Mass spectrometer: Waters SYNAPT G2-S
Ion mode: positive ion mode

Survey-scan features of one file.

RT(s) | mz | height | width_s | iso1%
123 | 550.038 | 4.4e2 | 1 | -
124 | 556.024 | 4.0e2 | 4 | -
124 | 611.023 | 4.0e2 | 3 | -
124 | 389.037 | 5.1e2 | 2 | -
124 | 1192.017 | 3.9e2 | 2 | -
124 | 1196.024 | 3.6e2 | 1 | -
125 | 608.025 | 5.3e2 | 2 | -
125 | 1194.026 | 4.6e2 | 3 | -
125 | 709.036 | 4.5e2 | 5 | -
125 | 1196.038 | 4.1e2 | 2 | -
125 | 498.031 | 3.8e2 | 2 | -
126 | 1192.034 | 4.9e2 | 1 | -
126 | 503.020 | 7.5e2 | 2 | -
126 | 1196.018 | 3.7e2 | 2 | -
127 | 556.024 | 5.3e2 | 2 | -
127 | 603.034 | 6.0e2 | 3 | -
127 | 716.024 | 7.3e2 | 4 | -
127 | 662.023 | 6.1e2 | 4 | -
127 | 505.020 | 4.9e2 | 2 | -
127 | 551.033 | 3.8e2 | 2 | -
128 | 340.030 | 6.9e2 | 9 | -
128 | 391.027 | 4.5e2 | 1 | 34
128 | 714.033 | 6.8e2 | 1 | -
128 | 553.029 | 5.3e2 | 2 | -
129 | 473.528 | 4.5e2 | 2 | -
129 | 470.533 | 4.5e2 | 1 | -
129 | 472.531 | 6.0e2 | 3 | -
129 | 1196.021 | 4.0e2 | 5 | -
130 | 447.027 | 4.5e2 | 7 | -
130 | 658.030 | 6.9e2 | 6 | -
130 | 443.035 | 3.6e2 | 1 | -
130 | 611.021 | 3.6e2 | 2 | -
131 | 1036.023 | 4.1e2 | 2 | 43
131 | 712.522 | 3.8e2 | 4 | 47
131 | 553.023 | 3.5e2 | 2 | -
131 | 550.034 | 6.0e2 | 4 | -
131 | 656.038 | 3.6e2 | 4 | -
132 | 554.028 | 7.2e2 | 6 | 35
132 | 710.032 | 5.0e2 | 4 | -
132 | 395.027 | 4.4e2 | 4 | -
132 | 473.531 | 4.0e2 | 3 | -
132 | 500.029 | 3.9e2 | 2 | -
134 | 609.018 | 4.6e2 | 2 | -
134 | 1194.028 | 4.3e2 | 5 | 43
134 | 447.030 | 4.2e2 | 3 | -
135 | 554.025 | 5.6e2 | 2 | -
135 | 656.034 | 4.7e2 | 3 | -
135 | 709.043 | 4.0e2 | 2 | -
135 | 553.030 | 4.8e2 | 5 | -
135 | 150.105 | 4.7e2 | 6 | -
136 | 1192.020 | 3.6e2 | 2 | -
136 | 662.024 | 5.3e2 | 1 | -
137 | 472.531 | 4.2e2 | 9 | -
137 | 662.025 | 5.0e2 | 3 | -
137 | 470.533 | 4.1e2 | 1 | -
137 | 473.531 | 4.3e2 | 2 | -
137 | 474.527 | 3.7e2 | 2 | -
137 | 500.029 | 3.6e2 | 3 | -
138 | 609.025 | 6.8e2 | 9 | -
138 | 550.036 | 5.9e2 | 2 | -
138 | 608.031 | 5.7e2 | 2 | -
138 | 660.032 | 6.0e2 | 1 | -
139 | 606.028 | 6.5e2 | 2 | -
139 | 710.036 | 6.2e2 | 1 | -
139 | 336.036 | 4.5e2 | 12 | -
139 | 603.035 | 7.1e2 | 11 | 54
139 | 443.033 | 4.3e2 | 1 | -
139 | 874.025 | 3.6e2 | 2 | -
139 | 709.040 | 4.1e2 | 2 | -
140 | 555.024 | 4.3e2 | 1 | -
140 | 556.020 | 3.7e2 | 1 | -
140 | 550.031 | 5.0e2 | 2 | -
140 | 500.028 | 4.8e2 | 2 | -
141 | 393.032 | 5.5e2 | 1 | -
141 | 450.028 | 4.6e2 | 1 | -
141 | 660.032 | 7.0e2 | 3 | -
141 | 1192.030 | 4.4e2 | 5 | -
141 | 473.526 | 4.1e2 | 7 | -
142 | 710.030 | 5.5e2 | 1 | -
142 | 447.029 | 4.9e2 | 5 | -
142 | 1035.019 | 4.1e2 | 1 | -
142 | 717.022 | 5.7e2 | 6 | -
142 | 554.027 | 7.2e2 | 6 | -
142 | 553.029 | 6.4e2 | 2 | -
142 | 150.106 | 4.3e2 | 3 | -
142 | 471.532 | 4.3e2 | 10 | -
142 | 498.028 | 4.1e2 | 2 | -
144 | 495.039 | 5.8e2 | 1 | -
144 | 339.032 | 3.6e2 | 1 | -
144 | 1192.038 | 4.2e2 | 4 | -
144 | 505.021 | 4.0e2 | 1 | -
144 | 395.027 | 3.8e2 | 2 | -
145 | 340.027 | 5.7e2 | 1 | -
145 | 604.031 | 4.0e2 | 3 | -
145 | 395.025 | 4.0e2 | 1 | -
145 | 336.036 | 5.1e2 | 6 | -
145 | 550.037 | 3.6e2 | 4 | -
148 | 1194.027 | 4.8e2 | 4 | -
148 | 505.020 | 3.9e2 | 4 | -
148 | 551.032 | 4.0e2 | 4 | -
148 | 1192.029 | 3.8e2 | 2 | -
148 | 709.031 | 4.3e2 | 8 | -
148 | 500.027 | 4.1e2 | 2 | -
149 | 658.035 | 6.8e2 | 1 | -
149 | 716.027 | 5.4e2 | 3 | -
149 | 339.030 | 3.5e2 | 6 | -
150 | 604.032 | 5.5e2 | 2 | -
150 | 556.024 | 4.6e2 | 5 | 22
150 | 715.034 | 6.4e2 | 1 | -
150 | 498.033 | 3.9e2 | 1 | -
150 | 714.033 | 6.9e2 | 2 | -
150 | 609.030 | 6.4e2 | 1 | -
150 | 550.034 | 5.7e2 | 2 | -
152 | 551.034 | 5.4e2 | 3 | -
152 | 709.036 | 4.1e2 | 2 | -
153 | 450.024 | 7.0e2 | 10 | -
153 | 608.028 | 5.8e2 | 1 | -
153 | 609.031 | 4.3e2 | 1 | -
154 | 498.032 | 3.6e2 | 4 | -
154 | 660.032 | 6.1e2 | 2 | -
154 | 500.029 | 4.7e2 | 2 | -
155 | 662.033 | 3.9e2 | 1 | -
155 | 551.032 | 4.4e2 | 4 | -
156 | 447.031 | 3.7e2 | 3 | -
156 | 604.034 | 4.6e2 | 3 | -
156 | 1192.033 | 5.2e2 | 2 | -
157 | 445.032 | 6.7e2 | 3 | -
157 | 150.106 | 3.7e2 | 3 | -
157 | 1194.024 | 4.7e2 | 2 | -
158 | 395.031 | 3.5e2 | 3 | -
158 | 500.026 | 3.9e2 | 4 | -
158 | 336.037 | 4.4e2 | 7 | -
158 | 505.020 | 3.6e2 | 7 | -
159 | 336.034 | 5.3e2 | 6 | -
159 | 445.035 | 4.8e2 | 4 | -
159 | 498.033 | 3.6e2 | 3 | -
161 | 450.028 | 6.0e2 | 1 | -
161 | 472.530 | 4.9e2 | 6 | -
161 | 1196.014 | 4.2e2 | 1 | -
162 | 656.035 | 4.3e2 | 2 | -
163 | 1192.028 | 4.4e2 | 2 | -
163 | 150.105 | 3.6e2 | 5 | -
163 | 1196.028 | 4.5e2 | 2 | -
163 | 1194.032 | 4.9e2 | 1 | -
163 | 604.032 | 5.1e2 | 2 | -
163 | 556.025 | 4.9e2 | 1 | -
164 | 716.023 | 7.2e2 | 2 | -
164 | 1033.033 | 4.2e2 | 1 | -
164 | 554.027 | 6.2e2 | 6 | -
164 | 717.033 | 3.7e2 | 3 | -
165 | 658.031 | 7.4e2 | 38 | -
165 | 710.038 | 5.0e2 | 2 | -
165 | 419.529 | 3.7e2 | 1 | -
166 | 472.531 | 4.4e2 | 3 | -
166 | 471.531 | 4.5e2 | 4 | -
166 | 550.030 | 3.8e2 | 3 | -
166 | 716.030 | 6.1e2 | 2 | -
166 | 553.032 | 4.5e2 | 2 | -
167 | 608.021 | 6.6e2 | 1 | -
167 | 709.039 | 4.3e2 | 2 | -
168 | 662.026 | 5.9e2 | 3 | -
168 | 608.027 | 5.3e2 | 2 | -
169 | 495.041 | 5.3e2 | 2 | -
169 | 395.028 | 4.0e2 | 2 | -
169 | 1196.024 | 4.9e2 | 8 | -
169 | 556.029 | 4.0e2 | 1 | -
169 | 470.534 | 3.5e2 | 3 | -
170 | 498.032 | 4.5e2 | 4 | -
170 | 342.026 | 4.0e2 | 2 | -
170 | 603.041 | 4.8e2 | 2 | -
170 | 710.042 | 4.2e2 | 2 | -
170 | 395.027 | 3.7e2 | 2 | -
170 | 1033.029 | 3.5e2 | 4 | 89
171 | 500.028 | 5.3e2 | 2 | -
171 | 471.531 | 4.5e2 | 1 | -
171 | 550.032 | 5.2e2 | 3 | -
172 | 656.031 | 3.6e2 | 2 | -
172 | 553.028 | 4.8e2 | 8 | -
172 | 445.035 | 3.6e2 | 2 | -
173 | 551.033 | 4.1e2 | 7 | -
174 | 500.026 | 5.3e2 | 3 | -
174 | 556.024 | 4.9e2 | 1 | -
174 | 656.036 | 4.7e2 | 3 | -
174 | 473.528 | 4.4e2 | 8 | -
174 | 342.028 | 4.3e2 | 1 | -
176 | 1192.030 | 4.0e2 | 5 | -
176 | 1194.027 | 5.9e2 | 6 | 16
176 | 472.532 | 5.1e2 | 1 | -
176 | 554.032 | 4.3e2 | 1 | -
176 | 498.030 | 6.1e2 | 1 | -
176 | 603.030 | 5.5e2 | 2 | -
176 | 450.020 | 4.1e2 | 1 | -
176 | 980.023 | 3.5e2 | 2 | 78
177 | 500.030 | 4.3e2 | 2 | -
177 | 712.023 | 6.3e2 | 2 | -
177 | 662.025 | 4.9e2 | 5 | -
177 | 447.027 | 5.2e2 | 1 | -
177 | 609.032 | 3.6e2 | 1 | -
177 | 710.032 | 5.1e2 | 4 | -
178 | 445.035 | 5.7e2 | 1 | -
